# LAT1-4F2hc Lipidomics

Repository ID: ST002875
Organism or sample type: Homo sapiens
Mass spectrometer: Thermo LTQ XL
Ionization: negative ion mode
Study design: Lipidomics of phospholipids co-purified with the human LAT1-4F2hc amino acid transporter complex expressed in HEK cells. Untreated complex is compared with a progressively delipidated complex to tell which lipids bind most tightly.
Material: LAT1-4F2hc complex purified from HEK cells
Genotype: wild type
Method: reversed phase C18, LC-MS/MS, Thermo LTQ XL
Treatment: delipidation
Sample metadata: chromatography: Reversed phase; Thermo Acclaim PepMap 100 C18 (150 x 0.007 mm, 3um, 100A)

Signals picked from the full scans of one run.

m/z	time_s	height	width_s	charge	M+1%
451.288	48	6.6e5	8	1	17
545.270	51	2.1e4	14	-	-
595.918	55	3.6e4	42	-	-
743.296	65	1.0e5	13	-	-
685.255	65	5.7e4	23	-	-
697.290	65	3.2e4	50	-	-
545.270	111	5.2e4	314	-	-
409.105	119	8.9e4	31	1	29
605.308	119	3.2e4	205	-	-
1020.596	119	1.9e4	68	-	-
609.830	127	5.2e4	317	-	-
613.341	130	3.0e6	317	1	35
567.334	130	3.4e5	312	-	-
1135.675	130	1.3e5	86	1	60
1077.634	130	1.0e5	193	1	58
622.626	130	8.0e4	322	-	-
626.732	130	6.1e4	232	-	-
600.374	130	5.3e4	316	-	-
616.882	130	4.3e4	317	-	-
623.651	130	3.1e4	133	-	-
833.387	130	2.7e4	155	-	-
682.330	149	1.1e5	279	-	-
604.262	149	8.5e4	319	-	-
635.446	149	5.1e4	60	-	-
657.365	149	3.5e4	212	-	-
568.338	150	8.9e4	304	1	18
604.314	150	4.0e4	117	-	-
605.241	150	2.9e4	311	-	-
1079.639	150	2.6e4	108	-	-
610.823	150	2.1e4	15	2	91
681.326	155	3.8e5	279	-	-
567.314	155	3.0e4	115	-	-
601.345	155	1.9e4	43	-	-
603.311	156	1.3e5	176	-	-
683.332	161	2.7e4	265	-	-
775.391	161	2.7e4	209	-	-
451.288	164	2.9e5	19	1	22
592.369	172	4.8e4	77	-	-
627.766	173	2.1e4	26	-	-
855.369	187	2.0e4	40	-	-
611.325	190	2.3e4	46	-	-
555.299	196	1.8e6	322	1	29
509.293	196	7.0e5	314	1	22
623.285	196	2.4e5	285	1	27
1019.593	196	7.0e4	73	1	60
452.292	196	4.9e4	30	-	-
544.120	196	3.5e4	319	-	-
552.274	196	3.3e4	212	-	-
516.311	196	2.4e4	55	-	-
502.416	196	2.2e4	93	-	-
547.473	202	5.3e4	314	-	-
563.294	202	5.2e4	322	-	-
566.825	202	3.3e4	312	-	-
599.325	202	2.3e4	74	-	-
797.329	211	2.1e4	48	-	-
558.349	236	2.5e4	315	-	-
595.584	269	3.4e4	13	-	-
627.355	270	1.0e5	265	-	-
574.317	270	2.9e4	211	-	-
750.316	271	3.7e4	188	-	-
567.313	271	2.8e4	124	-	-
1020.595	305	2.3e4	61	-	-
671.298	314	2.6e4	253	-	-
628.358	322	3.7e4	162	-	-
1145.620	322	2.0e4	83	-	-
569.313	327	4.0e4	251	-	-
567.311	327	3.3e4	67	-	-
855.370	327	2.8e4	55	-	-
620.310	345	2.8e4	50	-	-
606.490	345	2.1e4	52	-	-
749.313	351	9.7e4	224	-	-
775.391	351	2.4e4	55	-	-
625.292	351	2.0e4	34	-	-
691.272	357	6.5e4	197	-	-
1333.610	363	2.1e4	27	-	-
574.318	364	2.5e4	85	-	-
537.210	364	2.3e4	91	-	-
657.365	367	2.1e4	72	-	-
692.275	376	2.2e4	148	-	-
511.299	377	2.1e4	58	-	-
868.518	384	5.6e4	30	-	-
840.488	394	2.8e5	30	1	34
800.410	394	3.3e4	37	-	-
513.311	402	1.2e5	37	-	-
559.244	402	4.0e4	44	-	-
407.262	429	6.2e5	49	-	-
465.303	429	3.4e5	28	1	21
595.379	429	3.0e4	24	-	-
436.936	429	1.9e4	18	-	-
590.999	438	3.3e4	28	-	-
879.035	438	2.0e4	16	-	-
553.052	439	1.0e5	47	-	-
591.028	439	5.4e4	38	-	-
575.033	439	5.3e4	27	-	-
606.993	439	3.5e4	38	-	-
873.047	439	3.0e4	30	-	-
531.100	445	2.2e5	30	1	18
569.046	445	1.7e5	30	1	20
553.082	445	1.3e5	24	1	21
895.027	445	2.3e4	25	-	-
575.063	445	2.3e4	23	-	-
616.047	448	3.2e4	12	-	-
400.960	451	3.7e4	30	-	-
667.013	451	2.5e4	23	-	-
651.048	451	2.3e4	20	-	-
857.082	452	4.3e4	23	-	-
841.087	452	2.9e4	24	-	-
653.993	452	1.9e4	13	-	-
835.100	454	6.1e4	23	-	-
819.105	454	3.7e4	30	-	-
632.042	454	2.3e4	14	-	-
857.053	454	2.2e4	28	-	-
463.288	466	7.9e4	13	1	23
493.298	466	4.7e4	13	-	-
405.283	466	4.3e4	21	-	-
408.265	469	1.2e5	12	-	-
445.278	469	2.6e4	29	-	-
405.246	469	2.3e4	9	-	-
595.537	477	2.0e4	35	-	-
405.246	488	2.3e4	13	-	-
569.046	490	2.7e4	14	-	-
407.262	506	6.9e5	6	1	18
402.339	506	2.7e4	10	-	-
412.275	506	2.5e4	10	-	-
595.523	513	2.0e4	28	-	-
407.262	523	9.8e5	11	1	17
412.275	523	2.7e4	12	-	-
595.315	532	3.4e4	165	-	-
402.339	546	2.4e4	13	-	-
412.276	559	3.1e4	26	-	-
402.339	559	2.5e4	9	-	-
419.165	559	2.4e4	10	-	-
400.225	559	2.1e4	10	-	-
405.361	559	1.8e4	7	-	-
513.312	574	1.4e6	19	-	-
840.489	574	1.3e6	19	-	-
710.314	574	1.3e6	19	1	29
650.347	574	5.6e5	19	1	28
936.497	574	4.4e5	19	-	-
1104.533	574	4.2e5	19	-	-
804.386	574	4.1e5	19	-	-
662.813	574	4.0e5	19	-	-
868.519	574	3.4e5	19	-	-
624.786	574	3.2e5	19	-	-
729.373	574	2.8e5	19	-	-
968.948	574	2.6e5	19	-	-
577.767	574	2.3e5	19	-	-
932.974	574	2.0e5	19	-	-
612.760	574	8.1e4	19	-	-
621.784	574	7.4e4	19	-	-
776.854	574	5.4e4	37	-	-
1019.481	574	4.6e4	45	-	-
407.263	581	1.0e6	54	1	17
868.403	581	2.7e5	25	1	37
570.765	581	2.5e5	25	-	-
973.966	581	2.5e5	25	2	118
610.266	581	1.3e5	59	-	-
571.267	581	8.2e4	25	-	-
463.288	581	4.1e4	59	-	-
1477.778	590	6.5e5	27	2	91
926.481	590	4.8e5	34	-	-
984.850	590	4.8e5	27	-	-
985.183	590	3.8e5	27	-	-
579.199	590	9.8e4	51	-	-
543.361	590	6.7e4	35	-	-
1187.564	590	6.3e4	90	-	-
493.298	590	4.7e4	64	-	-
627.319	599	2.5e5	26	-	-
1270.070	599	4.5e4	44	-	-
599.279	599	3.2e4	35	-	-
595.311	599	3.2e4	43	-	-
643.350	608	4.3e5	26	-	-
610.767	608	6.4e4	59	-	-
465.304	616	5.3e5	59	-	-
951.458	616	1.3e5	39	-	-
451.288	616	7.9e4	44	-	-
586.303	616	7.7e4	49	2	57
531.100	616	4.1e4	44	-	-
992.020	616	3.6e4	44	2	136
1307.621	616	2.0e4	59	-	-
927.413	625	1.2e5	32	1	44
535.272	625	1.1e5	32	-	-
937.442	625	8.8e4	63	-	-
465.713	625	3.7e4	64	-	-
715.410	633	1.2e6	55	-	-
702.395	633	1.9e5	23	-	-
1053.487	633	9.9e4	46	-	-
565.283	633	4.9e4	72	-	-
1039.561	639	1.9e6	21	-	-
995.438	639	5.2e5	55	1	39
979.444	639	1.5e5	72	-	-
827.351	639	1.2e5	62	1	47
729.429	639	6.9e4	47	-	-
789.408	646	2.1e7	30	1	34
775.393	646	1.3e7	54	1	37
765.365	646	4.8e6	62	1	35
729.362	646	1.3e6	30	1	26
1495.752	646	3.9e5	30	1	75
792.379	646	2.9e5	30	1	48
862.412	646	2.5e5	21	2	100
841.306	646	2.4e5	47	-	-
716.937	646	2.4e5	38	-	-
742.169	646	2.3e5	21	-	-
1593.304	646	2.0e5	47	-	-
676.858	646	1.9e5	47	-	-
788.281	646	1.9e5	47	-	-
1635.295	646	1.8e5	64	-	-
889.365	646	1.7e5	38	-	-
1312.788	646	1.6e5	47	-	-
1621.825	646	1.6e5	55	1	72
776.171	646	1.2e5	30	-	-
802.987	646	1.2e5	30	-	-
788.611	646	1.1e5	30	-	-
818.395	646	1.0e5	62	-	-
809.003	646	9.7e4	21	-	-
762.506	646	8.6e4	30	-	-
847.320	646	8.5e4	38	-	-
784.285	646	8.3e4	30	-	-
871.408	646	8.2e4	46	-	-
1827.477	646	7.9e4	60	-	-
843.376	646	6.9e4	55	-	-
757.000	646	5.5e4	37	-	-
770.407	646	5.5e4	37	-	-
1023.567	654	4.9e6	32	1	59
891.437	654	1.6e6	63	1	40
599.325	654	1.2e6	25	-	-
509.293	654	1.6e5	81	1	33
873.426	663	8.0e4	47	-	-
729.388	671	5.8e7	39	1	32
1459.781	671	1.2e7	24	1	79
728.387	671	8.9e5	26	-	-
711.376	671	7.3e5	39	1	30
581.313	671	6.5e5	33	-	-
687.360	671	5.5e5	41	-	-
757.380	671	3.8e5	33	1	31
1856.973	671	3.7e5	41	-	-
776.493	671	3.7e5	34	-	-
774.296	671	3.3e5	41	-	-
771.396	671	3.0e5	39	-	-
702.252	671	2.8e5	33	-	-
778.399	671	2.2e5	54	-	-
758.126	671	2.2e5	39	-	-
1442.771	671	2.2e5	33	-	-
819.414	671	1.3e5	62	-	-
747.350	671	1.2e5	33	-	-
1340.620	671	1.1e5	60	-	-
740.958	671	5.9e4	47	-	-
717.626	680	3.6e5	39	-	-
741.442	680	2.9e5	33	-	-
712.598	680	2.7e5	33	-	-
720.509	680	2.4e5	24	-	-
724.837	680	2.2e5	33	-	-
746.778	680	2.2e5	33	-	-
738.431	680	2.0e5	24	-	-
733.980	680	1.4e5	39	-	-
729.327	680	9.6e4	47	-	-
718.605	680	6.8e4	54	-	-
535.345	687	8.0e6	29	1	32
521.330	687	7.2e6	29	1	34
1297.726	687	3.6e6	29	1	61
643.349	687	6.1e5	67	1	25
629.333	687	4.4e5	46	-	-
1295.709	687	1.8e5	30	1	68
619.305	687	1.2e5	39	-	-
770.511	687	1.1e5	60	-	-
563.303	687	9.6e4	30	-	-
603.313	693	4.6e6	27	1	26
565.319	693	8.7e5	54	1	26
1133.661	693	7.0e5	27	-	-
459.199	693	5.7e5	63	-	-
625.339	693	3.4e5	29	-	-
861.513	693	2.4e5	55	-	-
627.356	700	6.2e7	29	1	26
567.336	700	3.1e7	29	1	25
1171.204	700	8.9e5	23	-	-
1101.745	700	8.8e5	23	-	-
599.794	700	6.2e5	23	-	-
612.375	700	3.6e5	23	-	-
613.946	700	3.1e5	29	-	-
566.982	700	2.4e5	66	-	-
567.689	700	2.3e5	66	-	-
526.318	700	2.2e5	32	-	-
1169.617	700	1.4e5	66	-	-
1159.171	700	1.4e5	66	-	-
1112.895	700	1.3e5	66	-	-
1023.811	700	1.2e5	23	-	-
1136.619	716	1.5e5	50	-	-
612.340	725	1.3e6	44	-	-
665.178	725	6.1e5	44	-	-
1135.641	725	6.0e5	60	-	-
592.368	725	3.8e5	36	-	-
1140.734	725	3.5e5	44	1	27
635.447	725	3.4e5	36	-	-
612.737	725	3.3e5	27	-	-
611.944	725	3.1e5	27	-	-
1130.656	725	3.1e5	35	-	-
613.303	725	3.1e5	59	-	-
611.346	725	2.7e5	27	-	-
1022.957	725	2.5e5	74	-	-
568.228	725	2.4e5	59	-	-
566.445	725	2.2e5	59	1	25
614.325	725	2.2e5	58	-	-
666.311	725	2.1e5	59	-	-
613.385	725	1.7e5	43	-	-
1266.315	725	1.7e5	27	-	-
663.908	725	1.6e5	52	-	-
1024.262	725	1.6e5	44	-	-
664.730	725	1.6e5	28	-	-
1268.110	725	1.4e5	51	-	-
568.583	725	1.1e5	43	-	-
613.401	725	1.1e5	72	-	-
613.420	725	9.6e4	44	-	-
566.092	725	8.4e4	43	-	-
408.488	725	7.7e4	43	-	-
604.617	725	7.4e4	72	-	-
608.956	725	7.4e4	64	-	-
610.349	725	2.9e4	133	-	-
613.341	735	1.1e8	60	1	28
1135.676	735	4.3e7	43	1	52
567.309	735	1.4e6	66	1	25
1138.206	735	1.4e6	43	1	33
612.944	735	1.3e6	43	-	-
1704.010	735	1.3e6	35	1	88
613.738	735	1.3e6	43	1	18
1133.157	735	1.2e6	43	1	34
1022.101	735	6.4e5	66	-	-
1269.293	735	6.0e5	66	-	-
1988.178	735	5.1e5	35	2	196
968.853	735	4.2e5	35	-	-
604.262	735	3.9e5	88	-	-
614.136	735	3.8e5	43	-	-
1137.202	735	3.5e5	35	-	-
612.548	735	3.4e5	43	-	-
622.626	735	3.4e5	81	-	-
1132.160	735	3.2e5	35	2	74
600.374	735	3.1e5	81	-	-
968.065	735	3.1e5	35	-	-
609.830	735	2.9e5	73	1	15
970.844	735	2.8e5	43	-	-
626.731	735	2.8e5	73	-	-
606.488	735	2.7e5	72	-	-
969.640	735	2.4e5	35	-	-
422.633	735	2.3e5	43	-	-
1270.477	735	2.2e5	74	-	-
620.309	735	2.1e5	80	-	-
422.860	735	1.9e5	34	-	-
1024.528	735	1.8e5	52	-	-
616.881	735	1.8e5	87	-	-
423.315	735	1.7e5	34	-	-
1265.946	735	1.7e5	52	-	-
1885.817	735	1.7e5	66	-	-
423.087	735	1.6e5	34	-	-
967.277	735	1.6e5	35	-	-
970.434	735	1.6e5	34	-	-
1021.248	735	1.5e5	43	-	-
641.331	735	1.5e5	43	-	-
1882.560	735	1.3e5	43	-	-
696.220	735	1.1e5	26	-	-
609.438	735	9.2e4	64	-	-
566.798	735	7.5e4	51	-	-
969.262	735	6.8e4	41	-	-
1129.344	735	6.7e4	63	-	-
622.254	735	6.3e4	94	-	-
1133.660	743	6.3e6	31	1	60
657.363	743	1.7e6	34	1	26
757.378	743	4.8e5	31	1	47
1279.712	743	4.4e5	24	1	66
1701.994	743	4.3e5	24	1	63
1171.646	743	3.0e5	41	1	47
1103.651	743	2.5e5	67	-	-
1887.961	743	1.9e5	67	-	-
613.308	743	1.9e5	88	-	-
775.388	743	1.9e5	48	1	37
612.931	743	1.7e5	34	-	-
1272.281	743	1.6e5	51	-	-
614.537	743	1.5e5	34	-	-
972.430	743	1.4e5	34	-	-
1019.952	743	1.3e5	51	-	-
612.147	743	1.3e5	34	-	-
1883.681	743	1.1e5	59	-	-
605.243	743	7.7e4	125	-	-
1113.868	743	7.5e4	80	-	-
1148.633	743	5.6e4	53	-	-
1020.806	743	5.5e4	60	-	-
601.347	743	4.4e4	133	-	-
611.325	751	6.3e6	38	-	-
603.313	751	2.7e6	90	1	20
630.326	751	1.0e6	77	1	21
565.318	751	9.7e5	31	1	26
727.314	751	7.1e5	70	1	37
475.287	751	3.9e5	24	-	-
1131.642	751	3.4e5	31	1	70
655.347	751	3.4e5	41	1	27
517.297	751	3.0e5	31	-	-
1135.622	751	2.6e5	87	-	-
1140.782	751	2.5e5	41	-	-
615.366	751	1.8e5	48	-	-
581.313	751	1.7e5	75	1	26
679.309	751	1.5e5	37	-	-
599.325	751	1.3e5	53	-	-
